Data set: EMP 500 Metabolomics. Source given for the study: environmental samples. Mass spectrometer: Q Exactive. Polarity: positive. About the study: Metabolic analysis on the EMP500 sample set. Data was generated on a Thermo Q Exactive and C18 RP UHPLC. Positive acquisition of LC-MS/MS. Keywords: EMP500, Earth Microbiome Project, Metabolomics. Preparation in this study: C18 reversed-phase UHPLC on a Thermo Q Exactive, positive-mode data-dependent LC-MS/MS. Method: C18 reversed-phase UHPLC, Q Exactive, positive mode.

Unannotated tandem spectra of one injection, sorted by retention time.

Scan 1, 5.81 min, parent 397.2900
mz,intensity
61.9952,3
80.9480,64
82.9448,27
101.0713,3
112.9113,3
184.8894,4
355.3060,5
362.9892,3
397.2939,100

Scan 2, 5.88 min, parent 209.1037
mz,intensity
80.9480,3
82.9450,3
84.9598,95
85.9631,4
102.9702,20
117.9597,3
120.9809,8
125.9863,14
133.9677,3
143.9970,30
145.0007,4
146.0298,3
150.0664,100
151.0697,3
162.0079,2
166.0976,4
168.0770,28

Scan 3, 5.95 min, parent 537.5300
mz,intensity
80.9480,22
82.9454,13
85.1012,3
86.9262,2
89.0597,3
96.9221,2
281.2946,27
282.2785,100
283.2833,3
299.3050,21
397.7251,3
464.1645,2
487.8687,3

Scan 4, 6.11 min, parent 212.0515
mz,intensity
60.0448,4
64.0161,3
71.9643,3
80.9480,6
82.9453,18
88.9527,54
96.9219,19
104.0197,4
106.9636,7
118.0352,20
119.0303,7
124.9739,5
128.0198,13
129.9792,4
134.0650,3
135.9659,5
136.0459,5
146.0299,100
147.0324,4
147.9900,25
148.0272,5
153.9760,5
161.0410,20
164.0409,22
168.0773,4
169.0457,4
169.0815,25
171.0251,76
189.0357,42

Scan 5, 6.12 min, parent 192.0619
mz,intensity
80.9480,3
82.0141,3
86.9927,3
100.0245,13
105.0033,5
110.0088,8
118.0349,4
128.0194,100
129.0207,6
146.0301,19
151.0355,5

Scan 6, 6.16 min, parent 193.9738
mz,intensity
58.0658,9
80.9481,11
82.9453,4
101.0262,3
102.0220,13
106.0044,3
107.0009,3
112.0063,4
114.0831,3
120.0325,4
126.0669,3
128.0193,15
129.0206,43
130.0170,100
135.0448,25
135.0531,3
135.0921,5
135.1168,2
147.0311,4
148.0270,18
149.0605,3
151.0989,3
152.0819,10
152.1183,3
152.9476,3
153.0329,3
153.0648,4
176.0833,3
177.1043,3

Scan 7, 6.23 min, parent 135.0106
mz,intensity
62.0242,5
71.0294,100
72.0282,4
79.0215,4
80.0346,27
83.0379,19
91.0008,3
91.0094,2
92.0430,2
93.0370,3
94.0450,5
100.0063,3
100.0147,5
100.0243,4

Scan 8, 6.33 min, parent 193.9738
mz,intensity
80.9481,11
88.9906,3
97.1342,2
100.0242,4
101.0252,4
102.0220,16
106.0041,4
107.0009,9
111.0090,3
112.0064,12
120.0319,4
126.0662,5
128.0195,17
129.0203,49
130.0168,100
135.0452,4
135.1169,3
147.0314,9
148.0270,20
149.0602,5
152.0359,3
152.0825,3
152.9467,3
153.0323,4
153.0640,3
176.0835,3

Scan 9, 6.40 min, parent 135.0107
mz,intensity
62.0242,5
71.0295,100
72.0282,5
79.0214,2
80.0347,17
83.0379,15
91.0007,11
94.0452,6
100.0060,7
100.0146,5
100.0245,4
121.9571,3

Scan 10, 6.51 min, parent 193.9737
mz,intensity
58.0658,2
80.9480,9
82.9448,2
88.9902,2
100.0243,2
101.0254,8
102.0220,14
107.0009,9
111.0098,3
112.0063,7
120.0330,2
126.0661,3
128.0195,14
129.0204,45
130.0168,100
135.1170,3
147.0312,9
148.0275,17
149.0603,2
152.0818,3
153.0330,7
170.9579,3

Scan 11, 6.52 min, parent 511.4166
mz,intensity
59.0109,6
80.9481,100
82.9454,39
89.0601,8
108.0785,8
142.0995,7
159.0278,8
511.4195,46

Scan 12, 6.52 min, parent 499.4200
mz,intensity
75.0280,6
80.9480,100
82.9451,31
201.0656,6
260.1381,7
265.1613,6
283.7169,6
499.4168,35

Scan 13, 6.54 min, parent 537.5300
mz,intensity
64.0292,3
68.0983,3
80.9479,28
82.9452,7
98.9183,3
281.2940,25
282.2787,100
299.3054,20
302.9099,3

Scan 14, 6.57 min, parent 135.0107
mz,intensity
62.0241,5
71.0294,100
72.0282,3
80.0346,20
83.0380,15
91.0006,9
91.0091,3
94.0451,6
100.0059,5
100.0145,5
100.0243,4

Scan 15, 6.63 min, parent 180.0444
mz,intensity
56.9653,16
57.9352,4
80.9479,3
84.9598,15
97.9911,7
98.9613,8
98.9866,5
102.9701,3
116.0020,10
116.9720,100
116.9971,8
126.0659,3
128.0192,9
134.0127,6
135.0076,11
139.9879,38
148.9617,3
155.9332,3
157.9317,2

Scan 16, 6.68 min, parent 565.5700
mz,intensity
53.9333,5
76.8811,6
80.9480,59
82.9452,12
96.9218,8
176.0881,8
281.2945,39
282.2781,93
299.3055,10
309.3265,15
310.3089,100
327.3362,10
510.6137,8
542.1418,8
542.5920,7

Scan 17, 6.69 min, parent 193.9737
mz,intensity
80.9480,8
84.0115,2
88.9904,2
100.0242,4
101.0252,8
102.0219,14
106.0044,2
107.0009,7
111.0099,5
112.0063,9
120.0324,4
128.0193,18
129.0204,48
130.0168,100
147.0310,9
148.0271,20
152.0818,2
153.0330,6

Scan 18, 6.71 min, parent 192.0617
mz,intensity
82.0139,2
86.9927,3
100.0244,12
105.0034,5
110.0087,9
118.0349,4
128.0193,100
129.0203,6
146.0299,18
151.0354,6

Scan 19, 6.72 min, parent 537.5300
mz,intensity
51.0180,2
53.9653,2
80.9480,24
82.9452,6
217.2326,3
281.2942,32
282.2786,100
283.2819,6
299.3042,24
505.3123,3

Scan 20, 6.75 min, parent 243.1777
mz,intensity
64.0161,2
69.0705,3
79.9297,2
80.9481,100
81.0702,3
82.9450,58
83.0856,2
89.0050,2
95.0854,3
109.1015,3
116.9719,15
120.8784,12
123.1172,5
157.0785,2
179.0072,14
179.9161,3
197.9258,5
202.8741,2
237.9239,5
238.8790,4
243.1776,50

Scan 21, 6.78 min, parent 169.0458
mz,intensity
56.9653,5
84.9598,100
85.9632,19
86.9559,26
86.9640,15
87.9559,3
100.0241,5
102.9704,24
103.9734,5
104.9663,6
104.9746,3
118.0350,34
120.9808,12
121.9840,3
122.9766,3
125.9862,3
126.0665,3
128.0193,15
136.0455,21
143.9968,4
145.0001,3
146.0299,74
147.0318,6
150.0662,19
164.0405,21
169.0458,4

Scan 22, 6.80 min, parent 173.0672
mz,intensity
77.0058,3
81.0701,3
82.0139,14
89.0129,17
98.0182,22
100.0244,100
100.1122,3
101.0254,5
118.0350,40
119.0358,4
123.0403,15
123.1168,3
130.0612,49
131.0649,5
131.9061,3
132.8898,6
132.9028,34
141.0509,6
148.0273,3
150.9004,4
150.9136,4

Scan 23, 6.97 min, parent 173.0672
mz,intensity
77.0058,2
81.0699,3
82.0139,11
89.0130,11
98.0181,22
100.0244,100
100.1119,4
101.0249,5
104.9079,3
118.0350,39
123.0404,13
123.1167,4
130.0613,41
131.0646,3
131.0816,4
131.9061,3
132.9027,40
141.0508,5
148.0275,3
150.9004,4
150.9131,5

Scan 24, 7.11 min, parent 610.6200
mz,intensity
80.9480,29
82.9450,6
220.2399,4
268.0723,4
281.2948,37
282.2784,97
283.2826,7
299.3047,21
309.3254,30
310.3097,100
311.3113,4
327.3372,18
565.5697,29

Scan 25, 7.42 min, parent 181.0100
mz,intensity
56.9653,17
57.9353,6
59.0612,3
84.9598,11
97.9912,6
98.9612,8
98.9867,10
102.9704,4
116.0018,7
116.9720,100
116.9971,22
117.9905,12
121.0762,3
134.0127,9
135.0076,28
136.0011,13
138.1026,9
139.0873,3
139.0985,5
139.1230,3
139.9880,50
140.0822,4
140.9961,3
153.0187,4
164.0824,5

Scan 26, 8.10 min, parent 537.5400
mz,intensity
80.9481,8
82.9452,2
281.2950,28
282.2785,100
283.2814,7
299.3055,20
537.5344,6

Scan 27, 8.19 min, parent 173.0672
mz,intensity
82.0139,27
100.0244,100
101.0251,5
118.0350,27
123.0403,10
131.0815,5
132.9027,20
141.0508,4
149.9405,3

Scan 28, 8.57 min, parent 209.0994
mz,intensity
80.9480,32
82.9450,7
84.9598,100
102.9702,12
120.9801,12
125.9862,12
127.8690,7
131.9296,11
131.9739,6
133.9682,15
143.9972,25
149.0601,11
149.9405,29
150.0661,36
151.9376,16
151.9792,8
163.0575,15
168.0774,8
168.8956,9
185.9273,8
186.9061,80
203.9383,34
209.1003,72
